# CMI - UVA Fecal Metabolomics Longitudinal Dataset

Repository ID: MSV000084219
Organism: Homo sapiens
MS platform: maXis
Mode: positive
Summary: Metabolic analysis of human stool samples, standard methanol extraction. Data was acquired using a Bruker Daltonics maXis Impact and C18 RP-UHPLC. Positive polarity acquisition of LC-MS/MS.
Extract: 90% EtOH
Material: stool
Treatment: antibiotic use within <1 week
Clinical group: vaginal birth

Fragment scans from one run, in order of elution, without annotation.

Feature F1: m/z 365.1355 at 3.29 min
85.0775 [5] / 99.0419 [7] / 100.0761 [4] / 105.0627 [4] / 111.0811 [5] / 123.0425 [9] / 159.0573 [5] / 160.0416 [5] / 179.0813 [5] / 222.8715 [6] / 229.0787 [5] / 242.1614 [5] / 251.0934 [5] / 265.1395 [7] / 287.1165 [7] / 314.0968 [4] / 363.1909 [9] / 365.1379 [100]

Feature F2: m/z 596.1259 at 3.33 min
128.0517 [19] / 168.0015 [27] / 169.9986 [7] / 174.0585 [22] / 195.9950 [100] / 197.0004 [11] / 197.9909 [25] / 238.0084 [14] / 293.0706 [8] / 324.0942 [10] / 342.0987 [6] / 426.0710 [58] / 427.0713 [11] / 428.0820 [30] / 430.0881 [9] / 461.0388 [10] / 546.0904 [9] / 578.1158 [7]

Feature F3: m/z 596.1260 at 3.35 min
128.0533 [25] / 140.9900 [14] / 160.0404 [8] / 167.9998 [37] / 169.9988 [12] / 174.0580 [20] / 195.9959 [100] / 197.9927 [43] / 238.0133 [8] / 279.0260 [7] / 293.0719 [14] / 426.0695 [46] / 427.0674 [7] / 428.0859 [21] / 429.0761 [13] / 430.0866 [11] / 461.0387 [12] / 463.0433 [8]

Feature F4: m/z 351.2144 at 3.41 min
85.0625 [6] / 119.0823 [5] / 121.0111 [5] / 123.0684 [5] / 158.9982 [5] / 173.0044 [4] / 183.0962 [5] / 195.9959 [10] / 226.2221 [5] / 239.1118 [4] / 244.0925 [4] / 251.1344 [5] / 291.1128 [9] / 313.1501 [5] / 333.2096 [8] / 349.1569 [6] / 349.1979 [36] / 351.2168 [100]

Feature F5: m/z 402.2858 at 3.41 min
81.0697 [23] / 85.0268 [16] / 95.0804 [14] / 105.0404 [11] / 109.1004 [10] / 131.0860 [10] / 163.0734 [15] / 167.0692 [12] / 180.0842 [12] / 181.1321 [11] / 197.0216 [10] / 223.1319 [10] / 243.1378 [10] / 267.2569 [10] / 344.6701 [10] / 367.2271 [10] / 400.2426 [13] / 402.2850 [100]

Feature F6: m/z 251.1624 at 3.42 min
98.9771 [9] / 120.0819 [7] / 136.0362 [8] / 137.0570 [6] / 162.0902 [6] / 176.9183 [5] / 179.0691 [7] / 179.1293 [6] / 187.0599 [7] / 191.0753 [6] / 203.0586 [5] / 207.1338 [7] / 215.1237 [6] / 223.0276 [6] / 233.1590 [13] / 238.0967 [6] / 241.1319 [10] / 251.1618 [100]

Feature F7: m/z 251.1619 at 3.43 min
75.0096 [11] / 80.9434 [11] / 83.0835 [11] / 97.1017 [11] / 125.0966 [11] / 126.0966 [15] / 126.9949 [11] / 133.0285 [12] / 134.0465 [13] / 141.0907 [11] / 165.0359 [11] / 170.0193 [14] / 183.0551 [12] / 207.8401 [12] / 210.0415 [14] / 224.1136 [14] / 249.0651 [13] / 251.1611 [100]

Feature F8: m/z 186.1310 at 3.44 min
75.0248 [26] / 79.0534 [21] / 81.0191 [22] / 84.9619 [43] / 107.0534 [19] / 108.9187 [21] / 121.0672 [17] / 127.0954 [81] / 127.9754 [25] / 135.0504 [21] / 143.9945 [20] / 145.1029 [71] / 146.0631 [18] / 163.1158 [100] / 164.1172 [32] / 181.1243 [38] / 184.0657 [23] / 186.1298 [18]

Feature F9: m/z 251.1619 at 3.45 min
106.0351 [12] / 107.0857 [11] / 116.0014 [10] / 119.0803 [11] / 120.0879 [12] / 134.0473 [19] / 135.0491 [12] / 143.0494 [10] / 168.9777 [10] / 175.0894 [14] / 178.9910 [10] / 182.0475 [100] / 192.0647 [10] / 202.0843 [11] / 203.0730 [20] / 204.0907 [16] / 249.0676 [12] / 251.1612 [94]

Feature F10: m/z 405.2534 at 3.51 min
83.0842 [25] / 95.0862 [21] / 97.1003 [35] / 107.0832 [20] / 125.0966 [44] / 143.1075 [23] / 163.0756 [18] / 181.0951 [16] / 189.1122 [42] / 195.1201 [24] / 217.1435 [100] / 227.1250 [26] / 245.1400 [100] / 262.1107 [23] / 305.2301 [22] / 351.2325 [50] / 369.2303 [44] / 387.2369 [58]

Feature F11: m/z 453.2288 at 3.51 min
81.0681 [25] / 93.0681 [16] / 109.0975 [16] / 119.0849 [17] / 131.0846 [21] / 133.1031 [23] / 140.0036 [15] / 187.1456 [21] / 197.1326 [15] / 211.1460 [29] / 335.1929 [20] / 337.2509 [24] / 355.2635 [100] / 356.2682 [18] / 357.2785 [27] / 401.3085 [17] / 451.2694 [56] / 453.2284 [80]

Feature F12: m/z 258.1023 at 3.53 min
77.0378 [14] / 105.0332 [96] / 106.0370 [48] / 112.9916 [7] / 116.9999 [7] / 160.9910 [36] / 161.9948 [8] / 163.0756 [100] / 164.0791 [73] / 165.0817 [7] / 173.0515 [6] / 179.0027 [35] / 191.0567 [11] / 197.0126 [49] / 209.0744 [8] / 215.0258 [30] / 216.0318 [6] / 258.1013 [50]

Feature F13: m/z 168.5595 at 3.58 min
88.9693 [7] / 95.0448 [6] / 105.0329 [100] / 106.0481 [5] / 111.0849 [9] / 112.9678 [9] / 112.9891 [23] / 115.0086 [8] / 116.9817 [6] / 127.0737 [8] / 129.0193 [6] / 131.0057 [7] / 139.0421 [7] / 141.0686 [5] / 149.0144 [6] / 149.0613 [6] / 157.0501 [19] / 166.0405 [7]

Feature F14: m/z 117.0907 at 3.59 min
105.0386 [100]

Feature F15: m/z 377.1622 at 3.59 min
105.0330 [4] / 117.0026 [1] / 154.0724 [1] / 160.9912 [6] / 179.0020 [5] / 191.0630 [1] / 197.0121 [6] / 197.0834 [11] / 206.0873 [5] / 209.0671 [1] / 215.0236 [5] / 258.1019 [100] / 259.1028 [5] / 260.0978 [2] / 295.0833 [5] / 313.0985 [2]

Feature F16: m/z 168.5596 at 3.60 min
77.0381 [3] / 84.9592 [7] / 86.0574 [7] / 88.9896 [3] / 95.0456 [6] / 105.0330 [100] / 106.0361 [13] / 107.0490 [3] / 112.9928 [10] / 115.0043 [7] / 120.9619 [4] / 129.0233 [2] / 130.9771 [4] / 130.9990 [6] / 146.9769 [4] / 149.0133 [6] / 157.0534 [6] / 166.0569 [3]

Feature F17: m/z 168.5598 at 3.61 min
77.0329 [7] / 83.0110 [5] / 84.9603 [8] / 90.9537 [6] / 95.0441 [5] / 105.0329 [100] / 106.0337 [5] / 107.0855 [6] / 109.0640 [9] / 110.9749 [5] / 112.9971 [6] / 115.0111 [13] / 121.0831 [5] / 130.9787 [8] / 135.0558 [5] / 139.0383 [5] / 157.0501 [6] / 166.0567 [14]

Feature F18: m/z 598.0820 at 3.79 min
105.0336 [14] / 182.0232 [9] / 195.9945 [10] / 242.0783 [5] / 315.0781 [5] / 317.0141 [9] / 318.0177 [4] / 335.0105 [5] / 404.0606 [20] / 405.0602 [4] / 422.0690 [6] / 432.0498 [5] / 448.0485 [28] / 449.0548 [5] / 450.0474 [12] / 554.0969 [8] / 556.0790 [6] / 598.0829 [100]

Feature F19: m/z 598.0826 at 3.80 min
105.0323 [18] / 114.0359 [8] / 160.0452 [9] / 182.0290 [6] / 242.0773 [13] / 286.0474 [7] / 315.0781 [7] / 317.0107 [14] / 358.0359 [5] / 404.0618 [16] / 405.0612 [6] / 406.0584 [6] / 448.0518 [34] / 449.0519 [9] / 450.0546 [9] / 554.0950 [23] / 556.0961 [9] / 598.0831 [100]

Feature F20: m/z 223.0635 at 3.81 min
99.0015 [12] / 151.0248 [13] / 153.1341 [19] / 159.9735 [13] / 162.9679 [18] / 164.9668 [23] / 166.0738 [15] / 190.0253 [12] / 190.9978 [37] / 192.0005 [19] / 193.0000 [12] / 196.9661 [12] / 197.9819 [12] / 207.0340 [61] / 208.0341 [36] / 209.0120 [100] / 210.0111 [30] / 223.0661 [64]

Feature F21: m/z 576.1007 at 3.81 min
105.0329 [56] / 114.0369 [14] / 128.0522 [4] / 160.0424 [100] / 161.0462 [6] / 174.0916 [4] / 195.9958 [19] / 197.9925 [5] / 220.0964 [5] / 238.0054 [8] / 264.0699 [4] / 295.0283 [26] / 296.0327 [5] / 297.0252 [6] / 337.1050 [5] / 382.0769 [8] / 426.0704 [5] / 454.0632 [10]

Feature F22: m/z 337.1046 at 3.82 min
81.0737 [2] / 105.0336 [12] / 109.0994 [2] / 129.0698 [2] / 150.0608 [2] / 155.0167 [2] / 166.0882 [2] / 180.1649 [2] / 186.0226 [2] / 193.1208 [2] / 195.9944 [3] / 196.0543 [2] / 213.1670 [2] / 222.1513 [2] / 229.1219 [2] / 233.1304 [2] / 335.1794 [2] / 337.1064 [100]

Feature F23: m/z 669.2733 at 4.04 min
93.0708 [9] / 141.0720 [10] / 143.0817 [6] / 154.0806 [7] / 160.9916 [8] / 169.0995 [14] / 171.0836 [8] / 183.0602 [8] / 215.0451 [6] / 309.1419 [7] / 325.2072 [6] / 389.2323 [6] / 429.1866 [6] / 434.0708 [6] / 442.1880 [6] / 666.4158 [6] / 667.2575 [8] / 669.2732 [100]

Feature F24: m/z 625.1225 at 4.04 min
160.0439 [28] / 165.9434 [6] / 176.0780 [6] / 195.9971 [35] / 212.9170 [7] / 227.9225 [6] / 238.0058 [13] / 245.9389 [11] / 247.9323 [6] / 267.9456 [8] / 331.9558 [12] / 337.0987 [6] / 371.9720 [6] / 393.9711 [9] / 454.0620 [18] / 475.9909 [7] / 622.0326 [100] / 623.0303 [7]

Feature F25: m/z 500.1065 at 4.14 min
114.0363 [20] / 116.0714 [13] / 140.9873 [6] / 160.0445 [100] / 161.0482 [10] / 162.0401 [8] / 168.0017 [17] / 195.9960 [30] / 197.9972 [15] / 238.0079 [23] / 240.0042 [8] / 295.0294 [8] / 339.0006 [14] / 341.0706 [10] / 436.0511 [7] / 454.0644 [32] / 455.0698 [16] / 456.0584 [13]

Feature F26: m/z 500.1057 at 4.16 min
87.0249 [9] / 114.0370 [26] / 116.0738 [15] / 140.9895 [10] / 160.0412 [100] / 161.0427 [7] / 168.0006 [9] / 195.9975 [41] / 196.9993 [17] / 197.9967 [21] / 261.1078 [7] / 279.0164 [8] / 280.0259 [17] / 295.0251 [9] / 339.0070 [21] / 454.0568 [23] / 455.0632 [8] / 497.3044 [9]

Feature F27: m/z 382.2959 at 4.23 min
85.0281 [14] / 121.1014 [12] / 124.1196 [20] / 157.1260 [13] / 163.1508 [12] / 196.0000 [15] / 197.0108 [15] / 204.0766 [14] / 218.0951 [16] / 227.1268 [15] / 235.1278 [17] / 247.2040 [12] / 252.0119 [13] / 255.1677 [19] / 261.1612 [13] / 287.1325 [24] / 346.1261 [21] / 382.3008 [100]

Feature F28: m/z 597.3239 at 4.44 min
97.1033 [14] / 114.0370 [10] / 149.0961 [17] / 159.0838 [12] / 165.1087 [14] / 169.0798 [12] / 182.0704 [10] / 185.0986 [12] / 211.0940 [14] / 215.0168 [10] / 258.1784 [12] / 330.2464 [12] / 352.2592 [12] / 409.2128 [12] / 425.3075 [13] / 594.3334 [11] / 595.3404 [35] / 597.3282 [100]

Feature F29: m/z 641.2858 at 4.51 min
105.0320 [10] / 125.0934 [15] / 153.0202 [13] / 209.0475 [18] / 227.0586 [35] / 227.1277 [29] / 228.0632 [12] / 231.0558 [8] / 241.1513 [7] / 245.0674 [43] / 263.0790 [32] / 264.0858 [7] / 301.0938 [10] / 371.2163 [8] / 453.1828 [35] / 457.3448 [7] / 471.1795 [8] / 641.2847 [100]

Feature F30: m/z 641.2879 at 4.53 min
133.0704 [12] / 153.0235 [12] / 171.1002 [23] / 189.1110 [12] / 209.0504 [12] / 227.0632 [54] / 227.1297 [51] / 228.0668 [12] / 245.0694 [61] / 246.0698 [14] / 257.1528 [16] / 263.0843 [21] / 267.1408 [18] / 275.1691 [13] / 301.0991 [22] / 367.1431 [13] / 454.0168 [12] / 641.2869 [100]
